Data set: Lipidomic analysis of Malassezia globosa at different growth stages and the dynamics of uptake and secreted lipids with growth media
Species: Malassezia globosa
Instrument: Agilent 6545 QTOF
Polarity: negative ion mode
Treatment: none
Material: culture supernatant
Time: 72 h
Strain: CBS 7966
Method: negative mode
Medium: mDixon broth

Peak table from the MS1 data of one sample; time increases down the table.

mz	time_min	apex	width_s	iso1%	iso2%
462.313	20.90	1.2e3	2	-	-
559.325	20.90	9.9e2	8	-	-
118.000	20.90	9.6e2	6	-	-
175.004	20.91	1.6e3	4	-	-
128.998	20.91	1.2e3	3	-	-
102.005	20.92	1.3e3	9	-	-
206.014	20.92	9.2e2	10	-	-
156.013	20.94	1.6e3	4	-	-
461.331	20.94	1.1e3	8	-	-
593.132	20.94	1.0e3	20	-	-
207.011	20.95	1.0e3	5	-	-
157.013	20.96	1.2e3	7	-	-
294.183	20.96	9.1e2	6	-	-
219.028	20.97	9.0e2	2	-	-
118.000	20.98	1.0e3	3	-	-
559.331	20.99	1.1e3	6	-	-
381.233	21.00	1.3e3	5	-	-
132.867	21.01	1.1e3	6	-	-
461.330	21.01	1.3e3	3	-	-
784.706	21.04	1.0e3	2	-	-
173.006	21.04	9.7e2	4	-	-
158.976	21.05	1.1e3	2	-	-
309.174	21.05	1.1e3	4	-	-
219.028	21.05	9.5e2	5	-	-
501.307	21.06	1.2e3	22	-	-
148.007	21.06	9.3e2	3	-	-
607.459	21.06	1.0e3	6	-	-
128.001	21.07	1.0e3	7	-	-
172.831	21.07	9.8e2	3	-	-
193.011	21.07	9.7e2	5	-	-
826.632	21.07	9.5e2	25	-	-
157.014	21.09	1.6e3	2	-	-
175.874	21.09	9.0e2	9	-	-
219.029	21.10	1.0e3	1	-	-
118.996	21.10	1.6e3	3	-	-
234.027	21.12	1.1e3	2	-	-
428.308	21.12	9.6e2	9	-	-
530.321	21.13	1.6e3	41	-	-
461.331	21.13	1.3e3	3	-	-
825.630	21.14	1.3e3	37	-	-
532.319	21.14	1.3e3	21	-	-
371.066	21.14	1.2e3	7	-	-
162.007	21.14	1.1e3	21	-	-
224.029	21.14	9.8e2	5	-	-
1568.332	21.15	1.6e3	6	-	-
1571.332	21.15	1.1e3	6	-	-
1761.413	21.15	1.0e3	5	77	-
1763.415	21.16	1.1e3	4	51	42
1453.336	21.16	2.1e3	4	130	-
142.925	21.16	1.2e3	5	-	-
149.005	21.16	1.0e3	13	-	-
314.080	21.16	9.0e2	4	-	-
1567.331	21.17	1.4e3	6	-	-
205.014	21.17	2.0e3	22	-	-
1569.330	21.17	1.8e3	5	86	-
297.048	21.18	1.5e3	4	-	-
104.001	21.19	9.8e2	12	-	-
490.316	21.20	1.1e3	12	-	-
1036.994	21.20	9.0e2	31	-	-
206.014	21.21	1.1e3	11	-	-
147.009	21.21	1.9e3	2	-	-
163.003	21.21	1.2e3	2	-	-
235.024	21.21	9.3e2	5	-	-
139.007	21.22	1.8e3	4	-	-
191.016	21.22	1.4e3	3	-	-
207.010	21.22	1.4e3	3	-	-
202.020	21.22	1.2e3	3	-	-
133.009	21.24	1.6e3	6	-	-
517.321	21.24	1.4e3	41	-	-
257.938	21.24	1.2e3	7	-	-
559.329	21.24	1.2e3	15	-	-
513.329	21.25	1.3e3	17	-	-
172.009	21.25	9.4e2	3	-	-
247.062	21.26	9.1e2	11	-	-
284.268	21.27	1.3e3	3	-	-
129.021	21.27	1.2e3	6	-	-
335.014	21.27	1.1e3	6	-	-
219.029	21.28	9.1e2	8	-	-
415.308	21.30	1.2e3	3	-	-
218.032	21.30	1.2e3	3	-	-
490.312	21.31	9.5e2	3	-	-
474.316	21.33	1.7e3	10	-	-
472.317	21.33	1.7e3	8	-	-
275.057	21.35	1.3e3	8	-	-
114.006	21.35	1.1e3	2	-	-
290.055	21.35	1.7e3	5	-	-
413.310	21.35	1.4e3	4	-	-
509.318	21.35	1.3e3	5	-	-
260.008	21.35	1.1e3	4	-	-
460.332	21.35	9.1e2	7	-	-
165.041	21.36	2.2e3	5	-	-
415.318	21.36	2.0e3	10	-	-
416.325	21.36	1.8e3	9	-	-
453.290	21.36	1.5e3	6	-	-
527.449	21.36	1.5e3	3	53	-
501.362	21.36	1.4e3	3	29	-
313.079	21.36	1.4e3	5	-	-
428.272	21.36	1.2e3	4	-	-
813.600	21.36	1.2e3	7	-	-
458.310	21.36	2.0e3	4	-	-
232.013	21.36	2.0e3	10	-	-
1455.334	21.36	1.5e3	4	78	-
144.052	21.36	1.0e3	7	-	-
132.868	21.36	9.8e2	4	-	-
456.303	21.37	2.3e3	3	-	-
105.017	21.37	2.3e3	4	-	-
313.218	21.37	1.7e3	2	-	-
115.002	21.37	1.3e3	7	-	-
783.564	21.37	9.5e2	10	-	-
371.067	21.37	9.5e2	4	-	-
145.049	21.37	1.5e3	6	-	-
461.330	21.37	1.3e3	6	-	-
431.302	21.37	1.1e3	3	-	-
414.329	21.37	9.0e2	9	-	-
297.047	21.38	1.9e3	4	-	-
458.316	21.38	1.7e3	3	-	-
218.053	21.38	2.1e3	7	-	-
399.312	21.38	1.4e3	6	-	-
487.362	21.38	1.3e3	5	-	-
763.603	21.38	1.1e3	5	-	-
261.004	21.39	1.6e3	7	-	-
134.894	21.39	1.5e3	3	-	-
104.021	21.39	1.4e3	7	-	-
769.621	21.39	1.1e3	21	-	-
136.892	21.40	1.2e3	4	-	-
233.009	21.41	2.2e3	9	-	-
202.999	21.41	1.0e3	9	-	-
161.004	21.41	9.3e2	12	-	-
446.320	21.41	1.4e3	10	-	-
191.000	21.42	1.7e3	7	-	-
205.052	21.42	1.4e3	7	-	-
415.312	21.43	1.6e3	2	-	-
218.053	21.46	1.2e3	10	-	-
490.318	21.46	8.9e2	10	-	-
558.329	21.53	9.7e2	4	-	-
544.318	21.54	9.1e2	3	-	-
255.234	21.55	1.1e3	14	-	-
161.005	21.58	9.3e2	3	-	-
102.005	21.61	1.3e3	7	-	-
104.000	21.61	1.2e3	2	-	-
206.014	21.62	1.1e3	10	-	-
116.928	21.62	1.5e3	5	-	-
982.991	21.62	1.4e3	6	-	-
429.300	21.62	9.5e2	3	-	-
415.311	21.63	1.5e3	4	-	-
175.003	21.63	1.4e3	11	-	-
113.003	21.64	1.4e3	4	-	-
112.007	21.64	1.3e3	2	-	-
542.320	21.65	9.2e2	2	-	-
204.017	21.67	1.4e3	6	-	-
235.024	21.67	9.3e2	5	-	-
186.956	21.69	1.0e3	3	-	-
313.079	21.70	2.0e3	5	32	-
128.998	21.70	1.1e3	5	-	-
444.322	21.71	1.1e3	5	-	-
248.971	21.71	9.5e2	23	-	-
190.019	21.74	1.2e3	6	-	-
326.189	21.75	1.4e3	8	-	-
219.028	21.75	9.9e2	6	-	-
487.354	21.76	1.6e3	3	-	-
501.307	21.76	9.6e2	23	-	-
235.024	21.77	8.9e2	4	-	-
172.009	21.78	1.0e3	5	-	-
532.321	21.78	1.1e3	13	-	-
429.304	21.79	1.5e3	17	-	-
462.311	21.79	1.0e3	3	-	-
340.203	21.80	1.2e3	3	-	-
157.015	21.80	9.8e2	2	-	-
517.321	21.81	1.6e3	16	-	-
1527.356	21.81	1.8e3	6	142	-
462.314	21.81	1.3e3	16	42	-
128.998	21.81	1.2e3	7	-	-
371.066	21.81	1.1e3	3	-	-
1533.354	21.81	9.7e2	10	-	-
297.048	21.82	1.8e3	4	33	-
1641.350	21.82	1.7e3	5	109	-
139.007	21.82	1.4e3	5	-	-
145.048	21.82	1.3e3	3	-	-
490.326	21.82	1.2e3	2	-	-
458.318	21.82	9.6e2	18	-	-
219.029	21.83	1.1e3	3	-	-
530.321	21.83	1.6e3	15	-	-
443.320	21.84	1.1e3	7	-	-
118.001	21.84	9.2e2	10	-	-
174.007	21.84	1.3e3	8	-	-
531.318	21.86	2.0e3	27	-	-
335.013	21.86	1.1e3	12	-	-
143.901	21.86	2.2e3	24	-	-
513.328	21.88	1.0e3	16	-	-
1027.869	21.88	9.2e2	8	-	-
825.630	21.89	1.4e3	15	-	-
487.352	21.91	2.0e3	2	-	-
824.632	21.91	1.2e3	20	-	-
162.007	21.93	1.3e3	2	-	-
297.154	21.93	1.1e3	3	-	-
321.211	21.93	1.0e3	12	-	-
559.331	21.93	9.0e2	5	-	-
248.961	21.93	8.9e2	2	-	-
415.319	21.93	1.6e3	5	-	-
490.317	21.93	1.1e3	20	-	-
556.371	21.94	8.9e2	6	-	-
163.003	21.94	1.6e3	3	-	-
234.027	21.96	9.4e2	16	-	-
826.632	21.96	9.5e2	8	-	-
501.308	21.97	1.0e3	14	-	-
490.324	21.97	9.3e2	2	-	-
129.021	21.99	1.2e3	4	-	-
102.005	22.00	1.4e3	7	-	-
112.007	22.00	1.3e3	11	-	-
207.010	22.02	1.2e3	4	-	-
414.328	22.03	9.8e2	8	-	-
132.013	22.03	1.3e3	4	-	-
113.003	22.04	1.8e3	2	-	-
431.301	22.04	1.6e3	6	-	-
448.317	22.04	9.8e2	9	-	-
224.029	22.04	1.2e3	5	-	-
231.013	22.04	1.1e3	4	-	-
1527.355	22.05	1.4e3	5	135	-
260.008	22.05	1.2e3	3	-	-
246.065	22.05	1.1e3	8	-	-
487.363	22.06	1.6e3	8	43	-
274.060	22.06	1.4e3	5	-	-
202.999	22.06	1.0e3	6	-	-
304.051	22.06	9.8e2	2	-	-
416.326	22.06	2.0e3	10	-	-
453.291	22.06	1.8e3	9	25	-
371.067	22.06	1.8e3	3	-	-
529.464	22.06	1.3e3	5	-	-
414.311	22.06	1.3e3	10	-	-
200.060	22.06	1.2e3	3	-	-
460.333	22.06	1.2e3	4	-	-
783.565	22.06	1.0e3	15	-	-
289.059	22.06	9.5e2	2	-	-
413.310	22.07	1.9e3	6	-	-
191.001	22.07	1.9e3	3	-	-
452.295	22.07	1.8e3	10	-	-
275.057	22.07	1.7e3	5	-	-
261.005	22.07	1.4e3	8	-	-
157.013	22.07	1.3e3	14	-	-
313.219	22.07	1.3e3	5	-	-
201.056	22.07	1.2e3	4	-	-
531.314	22.07	1.2e3	4	-	-
713.622	22.07	1.1e3	5	61	-
530.467	22.07	9.4e2	2	-	-
418.326	22.07	2.2e3	6	-	-
144.052	22.07	1.4e3	4	-	-
104.021	22.07	1.4e3	6	-	-
114.006	22.07	1.0e3	9	-	-
264.055	22.07	1.0e3	4	-	-
399.312	22.08	1.4e3	7	-	-
607.460	22.08	1.4e3	3	-	-
502.364	22.08	1.3e3	6	-	-
399.292	22.08	1.2e3	4	-	-
149.009	22.08	1.0e3	5	-	-
444.322	22.08	1.5e3	8	-	-
415.320	22.09	2.0e3	11	-	-
509.318	22.09	1.8e3	5	-	-
567.381	22.09	1.4e3	5	-	-
272.985	22.09	1.2e3	4	-	-
419.323	22.09	9.9e2	5	-	-
510.320	22.09	9.9e2	4	-	-
305.047	22.09	9.7e2	5	-	-
160.008	22.09	9.5e2	7	-	-
500.365	22.09	1.6e3	5	-	-
240.061	22.09	9.2e2	6	-	-
527.449	22.10	2.1e3	6	44	-
461.330	22.10	1.8e3	9	-	-
412.313	22.11	8.9e2	7	-	-
460.334	22.11	1.3e3	4	-	-
231.015	22.11	1.0e3	4	-	-
175.003	22.12	1.6e3	7	-	-
205.052	22.12	1.3e3	11	-	-
161.005	22.13	1.0e3	14	-	-
769.622	22.13	1.2e3	21	-	-
255.234	22.13	9.7e2	13	-	-
202.019	22.14	1.2e3	6	-	-
1056.724	22.17	9.7e2	3	-	-
530.319	22.17	1.8e3	2	-	-
314.079	22.19	1.0e3	2	-	-
139.007	22.20	1.6e3	2	-	-
104.001	22.20	1.1e3	3	-	-
559.311	22.20	9.5e2	3	-	-
1057.226	22.21	1.3e3	3	-	-
501.308	22.21	1.1e3	5	-	-
1909.454	22.21	1.1e3	5	103	-
444.353	22.21	9.1e2	17	-	-
265.149	22.22	1.8e3	4	-	-
543.318	22.26	1.3e3	46	-	-
312.173	22.26	1.2e3	4	-	-
146.012	22.28	9.4e2	6	-	-
559.312	22.28	1.0e3	2	-	-
399.312	22.29	9.0e2	13	-	-
415.311	22.30	1.4e3	5	-	-
203.016	22.30	1.2e3	13	-	-
118.996	22.33	1.1e3	6	-	-
462.313	22.33	1.0e3	13	-	-
558.328	22.33	9.7e2	13	-	-
265.149	22.34	1.3e3	2	-	-
339.328	22.34	1.0e3	6	-	-
174.007	22.37	1.1e3	9	-	-
190.019	22.38	1.2e3	14	-	-
1717.368	22.39	2.2e3	5	-	-
371.067	22.39	1.0e3	8	-	-
177.002	22.39	1.0e3	6	-	-
297.048	22.40	2.0e3	6	-	-
1716.370	22.40	2.0e3	6	-	-
1601.372	22.40	2.0e3	5	144	-
175.004	22.40	1.9e3	4	-	-
1718.368	22.41	2.2e3	5	74	44
462.317	22.41	1.0e3	5	-	-
1715.369	22.42	1.6e3	6	-	-
218.031	22.43	9.8e2	3	-	-
147.009	22.43	1.4e3	9	-	-
418.326	22.43	1.0e3	11	-	-
132.013	22.44	1.3e3	5	-	-
248.960	22.44	1.2e3	5	-	-
294.182	22.45	9.5e2	4	-	-
415.312	22.45	1.7e3	4	-	-
165.041	22.46	1.8e3	2	-	-
825.629	22.46	1.4e3	2	-	-
532.319	22.46	9.7e2	8	-	-
490.321	22.46	9.4e2	5	-	-
326.188	22.47	1.3e3	4	-	-
516.324	22.47	1.7e3	25	-	-
543.321	22.47	1.0e3	4	-	-
824.632	22.47	9.6e2	20	-	-
257.937	22.48	1.4e3	7	-	-
500.310	22.49	1.3e3	3	-	-
826.632	22.49	9.2e2	18	-	-
557.370	22.49	9.4e2	9	-	-
531.318	22.50	2.0e3	20	-	-
265.149	22.51	1.3e3	14	-	-
309.175	22.52	1.0e3	7	-	-
559.320	22.52	9.1e2	19	-	-
501.308	22.52	1.2e3	6	-	-
747.618	22.55	1.2e3	10	-	-
294.183	22.57	9.8e2	13	-	-
146.012	22.58	1.1e3	10	-	-
218.929	22.59	1.6e3	4	-	-
118.997	22.59	1.1e3	2	-	-
118.900	22.59	9.4e2	6	-	-
462.314	22.60	1.4e3	6	-	-
175.874	22.62	9.6e2	4	-	-
1093.735	22.63	9.1e2	4	88	-
143.901	22.64	2.2e3	7	-	-
1983.467	22.64	1.1e3	5	-	-
462.330	22.67	9.6e2	3	-	-
241.056	22.67	1.0e3	4	-	-
1982.469	22.67	1.0e3	5	-	-
770.623	22.67	9.9e2	16	-	-
471.333	22.67	9.2e2	4	-	-
1915.483	22.67	9.2e2	5	100	85
224.029	22.68	1.3e3	3	-	-
272.984	22.68	1.1e3	8	-	-
372.068	22.68	9.9e2	4	-	-
475.318	22.68	9.8e2	4	-	-
713.622	22.68	1.2e3	7	-	-
289.059	22.68	1.2e3	6	-	-
203.000	22.68	1.0e3	8	-	-
543.444	22.68	1.0e3	4	-	-
509.318	22.69	1.9e3	9	-	-
607.460	22.69	1.7e3	4	36	-
240.061	22.69	1.3e3	8	-	-
431.301	22.69	1.2e3	7	-	-
530.468	22.69	1.2e3	5	-	-
304.051	22.69	1.2e3	8	-	-
201.056	22.69	1.1e3	3	-	-
346.178	22.69	1.0e3	3	-	-
487.363	22.69	2.0e3	9	42	-
444.322	22.69	1.5e3	10	-	-
412.314	22.69	1.3e3	4	-	-
299.204	22.69	1.0e3	4	-	-
247.062	22.69	1.0e3	14	-	-
545.350	22.69	9.0e2	4	-	-
527.449	22.70	2.2e3	8	40	-
416.325	22.70	2.1e3	11	-	-
104.021	22.70	1.8e3	5	-	-
313.218	22.70	1.5e3	6	-	-
205.053	22.70	1.5e3	11	-	-
264.056	22.70	1.4e3	3	-	-
114.005	22.70	1.3e3	5	-	-
274.060	22.70	1.5e3	5	-	-
1528.356	22.70	1.1e3	5	105	94
1819.435	22.70	1.0e3	4	113	-
564.346	22.70	9.3e2	4	-	-
511.318	22.70	9.0e2	6	-	-
115.002	22.71	2.1e3	8	-	-
265.052	22.71	1.3e3	7	-	-
813.601	22.71	1.2e3	8	58	-
314.081	22.71	1.1e3	6	-	-
1601.373	22.72	1.6e3	6	-	-
149.010	22.72	1.4e3	5	-	-
128.002	22.72	1.3e3	4	-	-
217.054	22.72	1.1e3	7	-	-
297.244	22.72	1.1e3	6	-	-
200.059	22.72	9.4e2	5	-	-
185.011	22.72	1.1e3	3	-	-
161.004	22.72	1.0e3	4	-	-
219.028	22.72	9.3e2	30	-	-
453.290	22.73	2.0e3	9	-	-
